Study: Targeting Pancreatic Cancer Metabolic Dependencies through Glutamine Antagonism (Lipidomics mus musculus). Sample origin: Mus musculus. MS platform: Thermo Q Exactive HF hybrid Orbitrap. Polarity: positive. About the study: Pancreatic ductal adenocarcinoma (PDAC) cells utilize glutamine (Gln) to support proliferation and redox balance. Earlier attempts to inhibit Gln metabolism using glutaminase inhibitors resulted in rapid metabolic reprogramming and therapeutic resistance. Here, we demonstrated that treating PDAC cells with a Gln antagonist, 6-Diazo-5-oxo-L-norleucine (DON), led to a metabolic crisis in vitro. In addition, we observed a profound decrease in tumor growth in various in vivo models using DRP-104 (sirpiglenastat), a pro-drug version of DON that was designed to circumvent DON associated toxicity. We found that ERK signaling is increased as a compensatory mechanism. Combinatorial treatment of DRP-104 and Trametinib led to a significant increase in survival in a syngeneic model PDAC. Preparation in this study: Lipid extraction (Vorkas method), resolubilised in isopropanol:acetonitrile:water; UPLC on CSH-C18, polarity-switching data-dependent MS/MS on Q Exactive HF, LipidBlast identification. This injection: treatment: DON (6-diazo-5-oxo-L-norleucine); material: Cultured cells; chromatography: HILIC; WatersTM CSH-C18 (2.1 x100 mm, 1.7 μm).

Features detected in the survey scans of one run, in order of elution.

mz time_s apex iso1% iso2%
742.5366 837 1.2e5 69 -
651.2097 837 6.1e4 - -
470.4196 837 4.6e4 - -
551.9119 837 4.3e4 - -
388.3412 837 2.7e4 - -
500.3211 837 2.6e4 - -
624.2352 837 2.6e4 - -
537.3793 837 2.5e4 - -
828.6577 838 2.0e5 33 -
890.5844 838 1.6e5 53 -
790.6418 838 1.6e5 - -
537.8781 838 1.5e5 - -
858.5968 838 1.4e5 - -
533.8837 838 9.7e4 - -
884.5671 838 9.4e4 - -
355.3311 838 8.4e4 - -
821.6228 838 6.1e4 - -
786.2096 838 5.5e4 - -
461.2849 838 5.3e4 - -
548.9152 838 4.1e4 - -
686.4476 838 4.0e4 - -
589.4925 838 3.9e4 - -
416.3726 838 3.6e4 - -
482.4041 838 3.6e4 - -
951.5168 838 3.3e4 - -
393.2899 838 3.0e4 - -
755.5727 840 1.7e5 - -
866.5399 840 1.5e5 - -
862.6300 840 1.1e5 63 -
772.5238 840 7.1e4 56 -
824.6140 840 4.8e4 - -
479.3917 840 4.1e4 - -
906.5492 840 3.5e4 - -
776.5791 841 2.2e5 59 -
724.5242 841 1.3e5 39 -
798.5604 841 5.8e4 - -
782.6051 843 1.8e5 49 -
780.5866 843 1.5e5 40 -
808.6185 843 8.7e4 - -
623.5352 843 2.9e4 - -
374.3257 843 1.7e4 - -
587.4637 844 1.7e5 37 -
795.6071 844 1.2e5 - -
714.5425 844 9.8e4 52 -
383.3146 844 2.0e4 - -
384.2066 844 2.0e4 - -
584.5145 844 1.6e4 - -
627.2155 844 1.6e4 - -
465.4270 845 2.1e5 35 -
842.6229 845 1.3e5 41 -
441.2967 845 3.5e4 - -
569.3835 845 2.3e4 - -
457.4607 845 2.1e4 - -
353.2655 845 2.0e4 - -
460.4715 845 1.6e4 - -
688.5269 847 1.8e5 49 -
762.5011 847 1.8e5 - -
733.6211 847 1.7e5 - -
423.2633 847 1.5e5 29 -
847.4786 847 6.3e4 - -
577.5180 847 5.8e4 - -
910.6365 847 3.3e4 - -
383.2631 847 1.8e4 - -
461.3661 847 1.8e4 - -
361.2341 847 1.8e4 - -
738.5427 848 1.8e5 57 -
553.3888 848 1.4e5 - -
846.6571 848 1.0e5 - -
809.6519 848 5.3e4 - -
528.4726 848 3.5e4 - -
511.4715 848 3.2e4 - -
528.4978 848 3.1e4 - -
544.4175 848 2.7e4 - -
633.5307 848 2.4e4 - -
585.4444 848 2.2e4 - -
932.7606 848 2.1e4 - -
520.4353 848 1.9e4 - -
553.1966 848 1.8e4 - -
351.2498 848 1.6e4 - -
546.3993 848 1.5e4 - -
798.5996 849 1.1e5 36 -
505.3991 849 1.0e5 - -
537.8780 849 1.0e5 - -
897.4940 849 8.2e4 - -
477.3678 849 6.4e4 - -
613.4796 849 5.0e4 - -
597.9355 849 4.8e4 - -
376.2086 849 4.6e4 - -
380.2787 849 2.0e4 - -
821.5877 849 1.7e4 - -
455.3111 849 1.6e4 - -
565.4321 849 1.6e4 - -
873.4941 851 1.1e5 46 -
603.5339 851 1.1e5 - -
561.4482 851 5.3e4 - -
782.5086 851 4.9e4 - -
602.5168 851 4.3e4 - -
851.5122 851 2.8e4 - -
462.3614 851 2.5e4 - -
759.6366 851 1.9e4 - -
700.2339 851 1.8e4 - -
740.5571 852 2.0e5 42 -
842.6020 852 9.9e4 52 -
451.4112 852 4.0e4 - -
785.6518 852 2.9e4 - -
758.4824 852 2.2e4 - -
360.3230 852 2.0e4 - -
470.3314 852 1.5e4 - -
748.5842 853 1.5e5 - -
780.5676 853 1.5e5 57 -
736.5419 853 1.1e5 47 -
918.7084 853 8.3e4 76 28
877.5643 853 6.0e4 - -
554.3921 853 4.9e4 - -
701.4084 853 3.6e4 - -
825.5327 853 3.4e4 - -
708.5108 853 3.2e4 59 -
848.5030 853 2.1e4 - -
607.3905 853 2.1e4 - -
548.4663 853 2.0e4 - -
383.1398 853 1.7e4 - -
439.2022 853 1.5e4 - -
818.6036 855 1.9e5 49 -
685.4345 855 1.7e5 43 14
559.5164 855 8.9e4 - -
624.6394 855 8.8e4 - -
638.6551 855 7.5e4 - -
794.5844 855 4.5e4 - -
903.5796 855 3.8e4 - -
614.4829 855 3.2e4 - -
759.5215 855 2.3e4 - -
355.1483 855 2.2e4 - -
890.6774 855 2.1e4 - -
388.2532 855 1.5e4 - -
834.5964 856 2.2e5 56 -
716.5581 856 1.7e5 38 -
851.5481 856 1.7e5 44 -
802.6414 856 1.6e5 48 -
844.6027 856 1.3e5 54 -
782.5449 856 6.8e4 - -
815.5841 856 5.8e4 - -
919.5747 856 5.5e4 - -
469.3279 856 5.2e4 - -
840.5708 856 4.5e4 - -
866.5857 856 4.0e4 - -
564.4282 856 3.3e4 - -
842.5787 856 1.5e4 - -
838.6304 858 1.7e5 - -
816.5862 858 1.4e5 45 -
570.5082 858 8.3e4 - -
881.5594 858 5.7e4 - -
819.5905 858 4.9e4 - -
575.4616 858 4.6e4 - -
796.5218 858 4.4e4 - -
870.6675 858 3.1e4 - -
534.4513 858 2.8e4 - -
359.2396 858 1.9e4 - -
822.5972 859 1.1e5 53 -
828.6574 859 4.1e4 - -
506.4027 859 4.0e4 - -
533.4136 859 3.1e4 - -
368.4242 861 9.2e4 - -
616.5296 861 6.7e4 - -
626.2150 861 3.2e4 - -
1073.3065 862 1.5e5 - -
1072.3057 862 1.3e5 - -
1115.3315 862 1.2e5 - -
938.5413 862 6.1e4 - -
438.3781 862 3.0e4 - -
410.2378 862 2.6e4 - -
699.2548 862 2.3e4 - -
824.5788 862 2.3e4 - -
850.5889 864 1.8e5 - -
826.5445 864 1.4e5 76 34
1154.3926 864 1.2e5 106 -
844.5722 864 1.1e5 56 -
1184.3751 864 1.1e5 - -
746.2425 864 7.3e4 - -
596.5241 864 6.6e4 - -
746.9767 864 4.4e4 - -
558.4329 864 3.7e4 - -
847.5465 864 3.5e4 - -
766.5525 864 3.3e4 - -
623.3658 864 2.7e4 - -
1268.8508 864 2.4e4 - -
520.3107 864 2.4e4 - -
519.3046 864 2.3e4 - -
526.4305 864 2.2e4 - -
455.3113 864 1.9e4 - -
784.6196 865 1.6e5 53 -
782.0958 865 1.6e5 67 -
532.4105 865 1.6e5 - -
790.6307 865 1.3e5 - -
800.5550 865 1.3e5 - -
702.5036 865 1.3e5 - -
870.5879 865 3.6e4 - -
519.4147 865 3.0e4 - -
681.5769 865 2.8e4 - -
369.4275 865 2.7e4 - -
430.4329 865 2.2e4 - -
